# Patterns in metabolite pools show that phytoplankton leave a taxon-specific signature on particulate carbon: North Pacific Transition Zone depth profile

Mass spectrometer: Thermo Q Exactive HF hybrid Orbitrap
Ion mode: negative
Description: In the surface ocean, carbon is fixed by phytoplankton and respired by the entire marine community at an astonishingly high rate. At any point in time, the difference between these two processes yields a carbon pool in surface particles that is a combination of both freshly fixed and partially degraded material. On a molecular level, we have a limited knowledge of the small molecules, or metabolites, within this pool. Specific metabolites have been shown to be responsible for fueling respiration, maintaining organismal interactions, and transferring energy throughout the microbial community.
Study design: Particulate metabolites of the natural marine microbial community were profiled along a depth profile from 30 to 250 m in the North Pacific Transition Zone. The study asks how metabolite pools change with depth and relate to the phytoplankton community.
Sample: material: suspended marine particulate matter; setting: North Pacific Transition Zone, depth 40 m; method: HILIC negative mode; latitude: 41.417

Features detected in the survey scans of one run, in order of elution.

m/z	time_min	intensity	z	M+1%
82.029	3.85	1.6e5	-	-
98.024	3.85	1.4e5	-	-
154.087	3.87	1.5e5	-	-
117.018	3.87	9.6e4	-	-
226.054	3.88	1.3e5	-	-
132.056	3.90	3.3e5	-	-
145.051	3.90	2.1e5	-	-
148.051	3.90	1.5e5	-	-
81.045	3.90	1.3e5	-	-
61.004	3.93	3.6e5	-	-
150.922	3.94	4.1e5	-	-
148.924	3.96	3.6e5	-	-
227.571	3.96	2.4e5	-	-
227.575	3.97	1.7e5	-	-
123.055	3.97	1.5e5	-	-
124.051	4.01	1.7e5	-	-
60.957	4.02	4.1e5	-	-
80.916	4.02	1.9e5	-	-
123.901	4.02	1.4e5	-	-
151.039	4.02	1.1e5	-	-
60.974	4.04	2.5e5	-	-
86.024	4.05	1.7e5	-	-
238.128	4.05	1.1e5	-	-
139.006	4.05	9.7e4	-	-
157.050	4.07	1.4e5	-	-
199.170	4.07	1.2e5	-	-
101.023	4.08	1.2e5	-	-
93.045	4.10	1.5e5	-	-
176.843	4.10	8.6e4	-	-
187.109	4.11	2.8e5	-	-
193.066	4.14	1.8e5	-	-
138.019	4.14	1.3e5	-	-
157.015	4.17	1.3e5	-	-
100.039	4.19	1.3e5	-	-
124.051	4.19	1.1e5	-	-
98.024	4.20	1.5e5	-	-
72.992	4.22	1.3e5	-	-
219.081	4.22	1.1e5	-	-
132.056	4.23	3.2e5	-	-
60.974	4.23	2.3e5	-	-
284.268	4.23	1.7e5	-	-
120.056	4.23	1.4e5	-	-
258.146	4.25	1.6e5	-	-
215.074	4.25	1.0e5	-	-
122.024	4.30	2.5e5	-	-
227.568	4.30	2.0e5	-	-
91.039	4.30	1.3e5	-	-
238.128	4.30	1.3e5	-	-
61.002	4.33	3.8e5	-	-
261.097	4.33	2.8e5	-	-
61.004	4.33	2.4e5	-	-
154.087	4.33	1.7e5	-	-
61.027	4.34	3.4e5	-	-
186.007	4.34	2.5e5	-	-
89.023	4.34	1.5e5	-	-
199.170	4.34	1.3e5	-	-
82.953	4.36	1.4e5	-	-
98.024	4.39	9.9e4	-	-
82.040	4.40	4.1e5	-	-
91.029	4.40	2.5e5	-	-
61.009	4.40	2.0e5	-	-
81.045	4.40	1.9e5	-	-
167.054	4.43	1.3e5	-	-
61.017	4.45	4.5e5	-	-
139.032	4.46	4.6e5	-	-
61.010	4.46	2.2e5	-	-
238.128	4.48	1.4e5	-	-
143.071	4.51	1.8e5	-	-
135.050	4.52	1.4e5	-	-
80.011	4.54	1.2e5	-	-
82.029	4.55	3.0e5	-	-
86.024	4.55	2.7e5	-	-
64.000	4.55	1.3e5	-	-
111.019	4.55	1.2e5	-	-
250.037	4.55	1.0e5	-	-
136.051	4.55	9.1e4	-	-
87.008	4.57	3.9e5	-	-
91.039	4.58	1.3e5	-	-
95.979	4.58	1.2e5	-	-
61.027	4.60	3.9e5	-	-
61.002	4.60	3.3e5	-	-
266.090	4.60	2.1e5	-	-
227.202	4.60	1.5e5	-	-
152.038	4.62	2.2e5	-	-
60.974	4.62	1.8e5	-	-
249.971	4.62	1.5e5	-	-
117.018	4.62	9.7e4	-	-
151.039	4.65	1.2e5	-	-
217.119	4.66	2.8e5	-	-
171.066	4.66	1.7e5	-	-
157.015	4.68	1.2e5	-	-
112.998	4.68	1.1e5	-	-
99.044	4.68	1.0e5	-	-
293.177	4.69	8.5e4	-	-
132.056	4.71	2.0e5	-	-
98.966	4.71	1.7e5	-	-
226.054	4.71	1.5e5	-	-
82.029	4.72	2.2e5	-	-
89.023	4.72	1.8e5	-	-
104.043	4.72	8.4e4	-	-
61.003	4.75	3.0e5	-	-
93.000	4.77	3.6e5	-	-
239.140	4.77	2.5e5	-	-
168.059	4.77	2.2e5	-	-
61.018	4.78	4.0e5	-	-
60.974	4.78	2.2e5	-	-
138.019	4.78	1.6e5	-	-
103.998	4.78	1.4e5	-	-
167.054	4.78	1.3e5	-	-
61.009	4.80	1.7e5	-	-
215.074	4.81	9.2e4	-	-
214.081	4.81	8.4e4	-	-
139.006	4.86	2.4e5	-	-
115.039	4.89	3.4e5	-	-
60.979	4.89	2.2e5	-	-
293.176	4.89	8.4e4	-	-
158.008	4.92	1.0e5	-	-
61.009	4.93	2.0e5	-	-
258.146	4.95	1.6e5	-	-
80.916	4.95	1.3e5	-	-
241.997	4.95	1.2e5	-	-
107.035	4.96	4.4e5	-	-
91.029	4.96	3.1e5	-	-
86.024	4.96	2.4e5	-	-
109.040	4.98	3.9e5	-	-
60.957	4.98	3.8e5	-	-
123.055	4.98	2.1e5	-	-
132.056	4.98	1.7e5	-	-
249.971	5.00	1.5e5	-	-
154.087	5.06	1.3e5	-	-
151.039	5.06	1.2e5	-	-
250.037	5.07	1.5e5	-	-
226.054	5.07	1.2e5	-	-
61.003	5.10	3.2e5	-	-
61.009	5.10	2.1e5	-	-
215.074	5.10	1.6e5	-	-
61.018	5.12	3.8e5	-	-
60.974	5.13	2.0e5	-	-
72.992	5.13	1.2e5	-	-
227.568	5.15	2.3e5	-	-
168.033	5.16	2.1e5	-	-
124.051	5.18	2.2e5	-	-
213.073	5.18	1.4e5	-	-
60.957	5.19	2.7e5	-	-
88.003	5.19	1.2e5	-	-
362.715	5.21	3.5e5	-	-
60.977	5.22	1.7e5	-	-
134.035	5.22	1.4e5	-	-
360.716	5.24	3.8e5	-	-
226.830	5.24	1.9e5	-	-
61.009	5.24	1.9e5	-	-
100.039	5.27	1.2e5	-	-
82.029	5.30	2.0e5	-	-
443.645	5.30	2.0e5	-	-
60.974	5.30	2.0e5	-	-
318.738	5.32	2.0e5	-	-
63.991	5.32	1.8e5	-	-
251.032	5.32	1.2e5	-	-
151.039	5.32	9.3e4	-	-
217.836	5.35	2.3e5	-	-
273.077	5.38	3.1e5	-	-
61.036	5.41	3.1e5	-	-
146.965	5.41	2.5e5	-	-
157.015	5.41	1.2e5	-	-
60.975	5.44	1.8e5	-	-
123.056	5.44	1.2e5	-	-
152.038	5.45	1.4e5	-	-
61.027	5.46	3.8e5	-	-
60.957	5.46	2.9e5	-	-
129.055	5.46	1.5e5	-	-
226.054	5.46	1.1e5	-	-
437.803	5.48	2.4e5	-	-
98.024	5.48	1.5e5	-	-
215.074	5.48	9.0e4	-	-
417.839	5.49	1.6e5	-	-
167.053	5.49	1.4e5	-	-
115.932	5.49	1.2e5	-	-
517.771	5.51	2.4e5	-	-
227.570	5.51	2.3e5	-	-
430.836	5.51	1.8e5	-	-
117.937	5.51	1.3e5	-	-
61.009	5.52	2.2e5	-	-
89.023	5.52	2.0e5	-	-
221.801	5.52	1.5e5	-	-
515.773	5.54	2.0e5	-	-
223.798	5.54	1.7e5	-	-
166.018	5.54	1.3e5	-	-
198.865	5.54	1.3e5	-	-
292.768	5.54	1.2e5	-	-
296.764	5.54	1.2e5	-	-
171.066	5.54	1.1e5	-	-
305.764	5.55	3.3e5	-	-
107.933	5.55	2.4e5	-	-
294.766	5.55	2.0e5	-	-
394.697	5.55	1.9e5	-	-
196.867	5.57	4.8e5	-	-
216.830	5.57	4.7e5	-	-
301.768	5.57	3.6e5	-	-
383.734	5.57	3.3e5	-	-
283.802	5.57	2.3e5	-	-
127.896	5.57	2.2e5	-	-
60.979	5.57	2.2e5	-	-
92.049	5.57	1.4e5	-	-
117.018	5.57	1.2e5	-	-
285.800	5.58	2.4e5	-	-
385.732	5.58	2.0e5	-	-
381.735	5.58	1.8e5	-	-
392.700	5.58	1.4e5	-	-
287.799	5.58	1.4e5	-	-
419.838	5.58	9.7e4	-	-
99.044	5.58	8.8e4	-	-
125.899	5.60	4.7e5	-	-
132.929	5.60	2.3e5	-	-
60.974	5.60	2.0e5	-	-
80.916	5.61	1.1e5	-	-
151.039	5.63	9.8e4	-	-
227.202	5.64	1.7e5	-	-
238.109	5.66	2.4e5	-	-
129.091	5.69	1.8e5	-	-
154.087	5.69	1.7e5	-	-
213.073	5.69	1.2e5	-	-
103.998	5.69	1.2e5	-	-
293.177	5.69	1.1e5	-	-
251.079	5.70	3.0e5	-	-
226.054	5.70	1.1e5	-	-
91.029	5.72	3.1e5	-	-
145.051	5.72	2.9e5	-	-
81.045	5.72	2.1e5	-	-
390.176	5.72	1.5e5	-	-
110.024	5.72	1.2e5	-	-
178.081	5.73	2.2e5	-	-
338.910	5.73	1.4e5	-	-
180.094	5.77	4.4e5	-	-
166.017	5.77	1.2e5	-	-
60.975	5.78	2.8e5	-	-
61.009	5.81	2.1e5	-	-
103.998	5.81	1.5e5	-	-
61.027	5.82	3.6e5	-	-
306.059	5.82	1.4e5	-	-
135.097	5.84	2.3e5	-	-
111.019	5.87	4.1e5	-	-
85.028	5.87	3.1e5	-	-
61.037	5.89	1.4e5	-	-
98.024	5.89	1.3e5	-	-
258.146	5.90	1.8e5	-	-
100.960	5.92	1.9e5	-	-
167.054	5.92	1.3e5	-	-
238.128	5.93	1.5e5	-	-
562.875	5.93	9.6e4	-	-
61.002	5.95	4.4e5	-	-
98.966	5.95	1.2e5	-	-
82.040	5.98	4.6e5	-	-
92.024	5.98	3.4e5	-	-
158.008	5.98	1.1e5	-	-
91.029	5.99	4.7e5	-	-
82.029	5.99	3.4e5	-	-
123.055	5.99	3.0e5	-	-
124.051	5.99	2.1e5	-	-
72.992	5.99	1.9e5	-	-
244.130	5.99	1.1e5	-	-
241.997	5.99	1.0e5	-	-
348.870	6.03	1.8e5	-	-
61.005	6.03	1.5e5	-	-
60.979	6.04	1.9e5	-	-
80.916	6.04	1.5e5	-	-
135.029	6.09	7.8e4	-	-
61.027	6.10	3.3e5	-	-
88.003	6.10	1.1e5	-	-
226.055	6.10	1.1e5	-	-
115.939	6.10	9.7e4	-	-
178.018	6.12	1.3e5	-	-
213.073	6.15	1.3e5	-	-
157.015	6.15	1.2e5	-	-
250.037	6.16	1.3e5	-	-
210.044	6.18	2.1e5	-	-
196.867	6.18	1.8e5	-	-
241.997	6.18	1.2e5	-	-
342.136	6.18	9.7e4	-	-
61.010	6.19	2.0e5	-	-
102.055	6.19	1.1e5	-	-
377.143	6.22	3.0e5	-	-
129.055	6.24	1.3e5	-	-
61.037	6.25	1.6e5	-	-
226.054	6.25	1.4e5	-	-
61.002	6.27	3.1e5	-	-
82.029	6.27	2.3e5	-	-
88.003	6.28	9.4e4	-	-
562.875	6.28	9.4e4	-	-
137.940	6.31	1.7e5	-	-
227.202	6.31	1.4e5	-	-
227.570	6.33	1.7e5	-	-
140.071	6.33	7.8e4	-	-
157.050	6.34	2.0e5	-	-
60.974	6.34	1.8e5	-	-
199.170	6.34	1.3e5	-	-
155.034	6.34	8.9e4	-	-
163.062	6.36	1.5e5	-	-
95.983	6.36	1.2e5	-	-
134.035	6.37	1.0e5	-	-
101.060	6.39	3.7e5	-	-
92.024	6.39	1.8e5	-	-
78.918	6.39	1.5e5	-	-
218.103	6.39	1.3e5	-	-
98.024	6.39	1.2e5	-	-
61.009	6.40	2.3e5	-	-
61.004	6.40	2.3e5	-	-
171.066	6.40	1.3e5	-	-
284.025	6.42	1.0e5	-	-
306.069	6.46	3.6e5	-	-
61.027	6.48	4.5e5	-	-
178.018	6.48	1.1e5	-	-
72.992	6.49	1.7e5	-	-
348.870	6.51	1.9e5	-	-
226.054	6.51	1.3e5	-	-
64.000	6.52	1.6e5	-	-
562.876	6.52	9.4e4	-	-
154.087	6.54	1.5e5	-	-
100.039	6.54	1.1e5	-	-
60.979	6.55	2.4e5	-	-
61.004	6.55	2.2e5	-	-
60.975	6.57	1.8e5	-	-
293.176	6.57	8.4e4	-	-
241.996	6.58	1.2e5	-	-
61.998	6.60	2.2e5	-	-
216.831	6.60	1.0e5	-	-
95.983	6.61	1.6e5	-	-
158.008	6.61	8.8e4	-	-
132.056	6.64	3.9e5	-	-
91.029	6.64	3.9e5	-	-
145.051	6.64	3.1e5	-	-
82.040	6.64	3.0e5	-	-
98.024	6.64	1.7e5	-	-
96.976	6.66	3.8e5	-	-
226.083	6.66	2.8e5	-	-
95.979	6.66	2.3e5	-	-
101.023	6.66	2.2e5	-	-
155.034	6.66	1.0e5	-	-
157.015	6.67	1.2e5	-	-
100.040	6.67	1.1e5	-	-
60.978	6.70	1.6e5	-	-
79.956	6.72	3.5e5	-	-
187.061	6.75	1.2e5	-	-
61.017	6.76	4.1e5	-	-
61.004	6.76	2.4e5	-	-
143.034	6.76	2.4e5	-	-
244.131	6.76	1.4e5	-	-
138.019	6.76	1.2e5	-	-
173.045	6.76	1.1e5	-	-
61.027	6.78	3.5e5	-	-
309.113	6.79	4.8e5	-	-
78.918	6.79	1.3e5	-	-
213.073	6.81	1.3e5	-	-
91.039	6.82	1.5e5	-	-
176.843	6.82	1.1e5	-	-
156.066	6.82	1.0e5	-	-
80.916	6.84	1.6e5	-	-
159.030	6.84	7.1e4	-	-
251.104	6.87	1.1e5	-	-
129.055	6.88	1.7e5	-	-
249.971	6.88	1.2e5	-	-
173.045	6.88	1.0e5	-	-
130.040	6.90	1.5e5	-	-
127.896	6.90	1.4e5	-	-
203.104	6.90	1.4e5	-	-
118.050	6.90	8.9e4	-	-
199.037	6.91	1.8e5	-	-
199.170	6.91	1.1e5	-	-
140.986	6.91	1.0e5	-	-
172.957	6.93	1.5e5	-	-
284.134	6.93	1.0e5	-	-
182.049	6.94	1.2e5	-	-
61.027	6.97	3.6e5	-	-
227.566	6.97	2.2e5	-	-
206.047	6.97	2.1e5	-	-
132.867	6.97	2.0e5	-	-
71.013	6.97	1.2e5	-	-
110.035	6.99	3.1e5	-	-
157.015	6.99	1.1e5	-	-
64.000	7.00	1.3e5	-	-
187.061	7.00	1.2e5	-	-
156.066	7.02	1.5e5	-	-
135.029	7.03	1.1e5	-	-
82.040	7.05	2.4e5	-	-
61.018	7.06	3.9e5	-	-
155.082	7.06	2.0e5	-	-
61.010	7.07	1.7e5	-	-
91.039	7.07	1.2e5	-	-
227.202	7.07	1.2e5	-	-
154.087	7.07	9.3e4	-	-
60.974	7.09	2.1e5	-	-
150.055	7.09	1.1e5	-	-
107.024	7.11	1.4e5	-	-
100.039	7.11	1.1e5	-	-
135.944	7.12	3.8e5	-	-
216.830	7.12	1.5e5	-	-
284.268	7.12	1.5e5	-	-
102.055	7.14	1.1e5	-	-
421.170	7.15	1.2e5	-	-
250.037	7.17	1.4e5	-	-
71.013	7.17	1.3e5	-	-
